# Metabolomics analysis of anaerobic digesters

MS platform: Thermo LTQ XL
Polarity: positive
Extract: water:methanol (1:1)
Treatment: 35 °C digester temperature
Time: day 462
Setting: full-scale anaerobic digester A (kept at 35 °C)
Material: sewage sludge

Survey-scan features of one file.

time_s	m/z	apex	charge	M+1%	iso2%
627	585.129	1.7e4	-	-	-
627	140.068	1.3e5	-	-	-
627	240.999	3.2e4	-	-	-
627	381.047	3.2e4	-	-	-
628	299.044	9.4e4	-	-	-
628	331.080	5.5e4	-	-	-
628	499.186	5.1e4	-	-	-
628	146.094	2.8e4	-	-	-
628	134.018	2.7e4	-	-	-
628	222.005	2.7e4	-	-	-
629	347.032	1.6e5	-	-	-
629	369.014	7.7e4	-	-	-
629	285.065	4.9e4	-	-	-
629	268.989	4.6e4	-	-	-
629	477.203	3.9e4	-	-	-
629	104.107	1.1e4	-	-	-
630	268.096	4.3e4	-	-	-
630	521.168	3.7e4	-	-	-
630	186.984	2.4e4	-	-	-
630	406.073	1.6e4	-	-	-
631	625.153	1.8e4	-	-	-
631	533.021	1.5e4	-	-	-
632	105.007	5.7e4	-	-	-
632	104.976	5.4e4	-	-	-
632	543.150	4.2e4	-	-	-
632	262.084	1.9e4	-	-	-
633	447.076	2.7e5	1	13	-
633	451.017	2.3e4	-	-	-
633	529.078	1.2e5	1	21	-
633	82.026	9.6e4	-	-	-
633	693.087	3.4e4	-	-	-
635	268.983	4.0e4	-	-	-
636	82.945	3.2e4	-	-	-
636	391.103	3.0e4	-	-	-
637	611.082	8.1e4	-	-	-
637	186.986	6.1e4	-	-	-
637	186.981	3.7e4	-	-	-
637	156.042	1.5e4	-	-	-
638	186.992	2.4e5	-	-	-
638	268.992	1.4e5	-	-	-
638	268.991	9.5e4	-	-	-
638	353.005	4.2e4	-	-	-
638	65.012	3.7e4	-	-	-
638	351.011	3.3e4	-	-	-
638	66.149	2.2e4	-	-	-
639	186.991	1.8e5	-	-	-
639	269.006	1.1e5	-	-	-
639	516.010	8.9e4	1	25	-
639	187.069	4.4e4	-	-	-
639	269.126	2.4e4	-	-	-
640	597.010	2.9e5	-	-	-
640	80.948	9.6e4	-	-	-
640	186.987	8.6e4	-	-	-
640	761.019	5.7e4	-	-	-
640	269.011	5.0e4	-	-	-
640	269.015	3.0e4	-	-	-
640	261.092	2.6e4	-	-	-
640	165.016	2.4e4	-	-	-
641	166.016	6.4e4	-	-	-
641	128.953	4.3e4	-	-	-
641	408.960	3.7e4	-	-	-
641	192.141	2.7e4	-	-	-
642	374.963	2.8e4	-	-	-
642	104.743	1.5e4	-	-	-
643	226.988	5.7e4	-	-	-
643	598.013	4.9e4	-	-	-
643	680.017	3.5e4	-	-	-
643	254.983	2.6e4	-	-	-
643	122.964	2.1e4	-	-	-
643	194.611	1.8e4	-	-	-
644	186.921	4.4e4	-	-	-
645	186.999	2.0e5	1	20	46
645	246.951	4.6e4	-	-	-
645	268.985	4.5e4	-	-	-
646	186.984	4.8e4	-	-	-
647	187.008	3.8e4	-	-	-
647	495.086	2.4e4	-	-	-
647	187.032	4.3e4	-	-	-
647	186.982	4.2e4	-	-	-
647	543.982	3.8e4	-	-	-
647	64.023	2.9e4	-	-	-
647	391.104	2.6e4	-	-	-
647	269.062	2.2e4	-	-	-
647	517.011	2.0e4	-	-	-
648	325.073	4.1e4	-	-	-
648	269.012	3.9e4	-	-	-
648	198.185	1.7e4	-	-	-
648	120.519	1.6e4	-	-	-
649	658.090	2.7e4	-	-	-
650	244.954	1.1e5	-	-	-
650	269.004	1.1e5	-	-	-
650	679.015	1.1e5	-	-	-
650	162.950	6.3e4	-	-	-
650	292.959	4.7e4	-	-	-
650	350.995	3.5e4	-	-	-
650	61.310	2.9e4	-	-	-
650	369.014	2.5e4	-	-	-
650	320.094	2.3e4	-	-	-
650	121.974	2.1e4	-	-	-
650	450.648	1.9e4	-	-	-
